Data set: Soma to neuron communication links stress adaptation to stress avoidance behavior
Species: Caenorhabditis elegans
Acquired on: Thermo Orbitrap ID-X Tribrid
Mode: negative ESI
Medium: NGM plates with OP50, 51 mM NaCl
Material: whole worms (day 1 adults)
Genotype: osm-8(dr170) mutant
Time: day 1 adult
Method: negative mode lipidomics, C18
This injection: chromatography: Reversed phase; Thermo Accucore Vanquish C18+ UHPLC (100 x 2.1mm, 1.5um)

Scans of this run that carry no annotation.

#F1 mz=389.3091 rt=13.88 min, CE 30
59.0138;100 87.0092;7

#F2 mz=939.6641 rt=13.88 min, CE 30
939.6649;100 823.4203;4 99.0763;3 358.9312;3

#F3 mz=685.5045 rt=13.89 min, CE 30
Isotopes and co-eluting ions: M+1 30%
76.6935;100 366.7587;100 87.1515;90 220.6168;90 186.1538;88 172.0373;85 200.5422;81

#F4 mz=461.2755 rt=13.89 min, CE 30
59.0138;100 57.0347;24 113.0609;18 149.0404;11

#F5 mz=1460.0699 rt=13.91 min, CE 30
281.2486;100 267.2334;30 716.5221;17 742.5373;16 269.2498;11 255.2332;6 282.2531;5

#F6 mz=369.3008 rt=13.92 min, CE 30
59.0138;100 99.8704;80 235.9206;70

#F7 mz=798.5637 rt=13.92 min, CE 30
281.2490;100 267.2330;82 295.2646;46 716.5241;33 798.5724;28 269.2495;25 255.2338;9 279.2332;6 717.5186;5 307.2639;5 466.2931;4 196.0376;4

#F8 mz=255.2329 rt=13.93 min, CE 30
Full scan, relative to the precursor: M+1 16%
255.2326;100 87.0085;1

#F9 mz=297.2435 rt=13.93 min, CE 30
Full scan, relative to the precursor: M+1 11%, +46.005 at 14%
297.2435;100 297.2803;13 297.2026;8 297.1335;4 297.1756;4

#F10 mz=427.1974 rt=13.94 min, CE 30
59.0140;100 50.9806;33 160.1969;33 255.1965;31 85.0396;26

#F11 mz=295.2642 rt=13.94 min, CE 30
295.2617;100 266.2530;24 260.2141;21 90.8981;19 156.8904;19

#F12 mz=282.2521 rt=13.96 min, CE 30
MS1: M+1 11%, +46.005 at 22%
282.2514;100 130.9913;7 65.8954;6 69.9084;6

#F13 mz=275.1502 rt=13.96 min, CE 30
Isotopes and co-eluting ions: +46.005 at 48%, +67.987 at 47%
59.0140;100 275.1528;84 99.0450;33 142.9285;23

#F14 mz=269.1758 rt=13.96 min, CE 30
269.1789;100 97.0127;39

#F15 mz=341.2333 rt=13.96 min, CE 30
341.2287;100 59.0139;37 87.0086;30 99.0447;27 175.9633;22 232.7949;21

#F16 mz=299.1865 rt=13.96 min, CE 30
299.1885;100 87.0091;74 59.0139;55 281.2140;34 242.0112;31 102.0519;30 97.8752;27 105.9573;26

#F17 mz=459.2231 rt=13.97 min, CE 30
59.0139;100 57.0345;26 91.9626;22

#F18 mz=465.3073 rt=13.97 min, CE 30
59.0137;100 87.0088;24 397.0797;23

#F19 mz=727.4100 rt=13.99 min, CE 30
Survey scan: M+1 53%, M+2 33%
301.1661;100 302.1707;6 150.0603;4 586.0047;4 507.7443;4

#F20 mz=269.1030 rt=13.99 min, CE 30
72.9931;100

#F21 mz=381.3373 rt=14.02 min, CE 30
381.3332;100 103.4872;16 71.4669;15

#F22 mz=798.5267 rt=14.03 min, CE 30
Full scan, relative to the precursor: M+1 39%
281.2493;100 253.2170;60 267.2328;49 716.5184;39 283.2654;19 295.2645;17 269.2504;15 255.2373;14 293.2484;13 281.9593;6 121.9238;6 390.2499;6

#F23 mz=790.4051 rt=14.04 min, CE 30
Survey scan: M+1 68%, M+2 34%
681.4112;100 273.1649;82 244.2307;81 369.0667;74 105.9971;70

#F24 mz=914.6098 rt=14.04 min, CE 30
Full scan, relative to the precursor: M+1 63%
141.0170;100 307.3553;10 105.0252;10 383.4090;10 183.8666;10 128.0827;9

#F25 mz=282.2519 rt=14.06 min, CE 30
282.2516;100 59.1212;8 120.1380;8 110.9070;6

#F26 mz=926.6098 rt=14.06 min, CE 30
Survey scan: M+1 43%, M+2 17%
141.0169;100 267.2342;5

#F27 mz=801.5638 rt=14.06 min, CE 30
295.2642;100 801.5662;38 281.2501;19 267.2339;18 152.9957;13 98.0977;11 305.2474;10 743.1987;9 140.9135;8

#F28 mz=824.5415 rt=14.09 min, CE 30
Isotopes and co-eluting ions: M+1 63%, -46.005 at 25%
281.2487;100 742.5388;14 282.2537;7 281.2855;6 411.4391;5 640.5338;5 103.8895;4

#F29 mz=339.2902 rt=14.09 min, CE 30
339.2912;100 59.0136;8

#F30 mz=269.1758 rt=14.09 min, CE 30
269.1769;100 190.9084;36

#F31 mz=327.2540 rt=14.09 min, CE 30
327.2585;100 59.0140;56 97.0655;18 211.8439;14

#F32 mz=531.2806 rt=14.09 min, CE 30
59.0139;100 227.1561;52 102.1049;51 97.0895;48

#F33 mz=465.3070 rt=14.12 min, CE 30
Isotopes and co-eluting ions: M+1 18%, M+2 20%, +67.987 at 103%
59.0139;100 405.2889;55 286.1070;28 67.9169;23 325.8357;23

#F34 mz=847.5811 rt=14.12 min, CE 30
268.2365;100 296.2684;82 267.2337;79 295.2647;69 773.5757;66 269.2406;43 297.2715;31 772.5672;25 298.2744;15 309.0443;13 392.0195;12 451.8940;11 228.1377;11 121.9254;11 211.7845;10

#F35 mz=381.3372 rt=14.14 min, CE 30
271.9417;100 59.0141;92 217.0041;82

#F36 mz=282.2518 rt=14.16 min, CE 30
282.2528;100 62.1148;8 199.3802;7 84.2705;7 148.2379;7 131.3836;7 205.6633;6 93.6889;6 150.5279;6

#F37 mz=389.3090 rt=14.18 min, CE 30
59.0138;100 87.0088;6 313.6360;4 172.4443;4 94.3721;4

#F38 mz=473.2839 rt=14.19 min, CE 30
473.2830;100 59.0140;28 278.9434;7 61.9842;7 66.0703;6 191.9383;6 102.9213;6 98.9016;6

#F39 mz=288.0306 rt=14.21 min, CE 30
59.0138;100 227.9731;14 203.9730;14 185.9614;5

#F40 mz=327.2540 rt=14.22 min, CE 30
327.2570;100 59.0140;53 113.0616;22 221.8480;21 134.0031;20 235.7421;19
